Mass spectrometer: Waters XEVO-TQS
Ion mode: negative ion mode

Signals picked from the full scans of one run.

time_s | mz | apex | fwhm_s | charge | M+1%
328 | 290.695 | 3.8e6 | 12 | - | -
328 | 290.823 | 3.7e6 | 14 | - | -
328 | 147.322 | 3.4e6 | 12 | - | -
328 | 281.090 | 2.2e6 | 10 | - | -
328 | 378.798 | 2.1e6 | 14 | - | -
328 | 281.282 | 2.1e6 | 10 | - | -
328 | 290.630 | 2.1e6 | 14 | - | -
328 | 281.218 | 1.9e6 | 16 | - | -
328 | 268.796 | 1.8e6 | 41 | - | -
328 | 281.346 | 1.6e6 | 27 | - | -
328 | 206.876 | 1.4e6 | 39 | - | -
328 | 190.675 | 1.2e6 | 39 | - | -
328 | 326.679 | 1.0e6 | 16 | - | -
330 | 291.335 | 5.2e6 | 10 | - | -
330 | 291.399 | 3.6e6 | 10 | - | -
330 | 227.815 | 3.1e6 | 39 | - | -
330 | 227.879 | 3.0e6 | 49 | - | -
330 | 227.559 | 2.8e6 | 75 | - | -
330 | 291.527 | 2.6e6 | 6 | - | -
330 | 280.962 | 2.4e6 | 10 | - | -
330 | 281.154 | 2.4e6 | 10 | - | -
330 | 269.116 | 2.1e6 | 24 | - | -
330 | 60.738 | 1.5e6 | 24 | - | -
330 | 280.770 | 1.5e6 | 14 | - | -
330 | 147.898 | 1.2e6 | 22 | - | -
330 | 312.657 | 1.1e6 | 18 | - | -
332 | 146.425 | 3.7e6 | 63 | - | -
332 | 280.834 | 2.7e6 | 14 | - | -
332 | 182.798 | 1.2e6 | 33 | - | -
332 | 137.075 | 1.2e6 | 14 | - | -
332 | 182.606 | 8.3e5 | 18 | - | -
334 | 270.269 | 2.8e6 | 6 | - | -
334 | 270.461 | 1.6e6 | 16 | - | -
334 | 136.371 | 1.2e6 | 20 | - | -
334 | 269.820 | 1.1e6 | 22 | - | -
334 | 190.867 | 9.3e5 | 16 | - | -
334 | 136.819 | 7.8e5 | 16 | - | -
336 | 228.967 | 1.8e6 | 27 | - | -
336 | 94.553 | 1.2e6 | 12 | - | -
336 | 162.819 | 1.0e6 | 27 | - | -
339 | 304.909 | 3.2e6 | 8 | - | -
339 | 305.229 | 2.0e6 | 14 | - | -
339 | 95.129 | 1.7e6 | 37 | - | -
339 | 311.120 | 1.5e6 | 8 | - | -
341 | 325.399 | 2.8e6 | 10 | - | -
341 | 305.101 | 2.1e6 | 14 | - | -
341 | 305.165 | 2.1e6 | 14 | - | -
341 | 304.845 | 2.1e6 | 20 | - | -
341 | 305.037 | 2.0e6 | 12 | - | -
341 | 126.573 | 1.9e6 | 69 | - | -
341 | 213.215 | 1.8e6 | 14 | - | -
341 | 155.647 | 1.5e6 | 20 | - | -
341 | 269.052 | 1.5e6 | 41 | - | -
341 | 232.874 | 1.1e6 | 33 | - | -
341 | 126.445 | 1.1e6 | 22 | - | -
341 | 127.149 | 1.1e6 | 43 | - | -
341 | 157.696 | 1.0e6 | 14 | - | -
341 | 215.776 | 1.0e6 | 12 | - | -
341 | 379.247 | 9.1e5 | 14 | - | -
341 | 318.804 | 8.7e5 | 16 | - | -
343 | 295.433 | 9.5e6 | 12 | - | -
343 | 294.664 | 8.3e6 | 12 | - | -
343 | 294.729 | 7.6e6 | 14 | - | -
343 | 295.497 | 6.6e6 | 12 | - | -
343 | 135.987 | 4.8e6 | 47 | - | -
343 | 294.600 | 4.7e6 | 12 | - | -
343 | 296.393 | 4.4e6 | 12 | - | -
343 | 296.073 | 3.5e6 | 10 | - | -
343 | 296.329 | 3.4e6 | 8 | - | -
343 | 295.753 | 3.3e6 | 14 | - | -
343 | 295.881 | 3.2e6 | 10 | - | -
343 | 295.625 | 3.1e6 | 14 | - | -
343 | 295.561 | 2.7e6 | 18 | - | -
343 | 296.137 | 2.6e6 | 12 | - | -
343 | 296.009 | 2.5e6 | 14 | - | -
343 | 135.410 | 1.8e6 | 35 | - | -
343 | 295.689 | 1.6e6 | 12 | - | -
345 | 294.985 | 1.0e7 | 10 | - | -
345 | 296.457 | 2.7e6 | 6 | - | -
345 | 316.563 | 2.1e6 | 49 | - | -
345 | 136.947 | 1.5e6 | 45 | - | -
345 | 136.435 | 1.2e6 | 27 | - | -
345 | 148.410 | 1.2e6 | 12 | - | -
347 | 316.819 | 2.4e6 | 31 | - | -
347 | 317.075 | 2.3e6 | 24 | - | -
347 | 162.691 | 2.1e6 | 16 | - | -
347 | 316.307 | 1.7e6 | 37 | - | -
347 | 269.436 | 1.2e6 | 22 | - | -
347 | 94.489 | 1.1e6 | 10 | - | -
351 | 146.873 | 8.0e6 | 49 | - | -
351 | 62.211 | 7.5e6 | 92 | - | -
351 | 146.937 | 6.7e6 | 71 | - | -
351 | 147.194 | 5.0e6 | 41 | - | -
351 | 147.258 | 3.8e6 | 59 | - | -
351 | 269.180 | 1.9e6 | 39 | - | -
351 | 119.913 | 1.9e6 | 47 | - | -
351 | 325.911 | 1.4e6 | 10 | - | -
351 | 362.984 | 1.3e6 | 22 | - | -
351 | 120.233 | 1.3e6 | 33 | - | -
353 | 283.331 | 7.3e6 | 10 | - | -
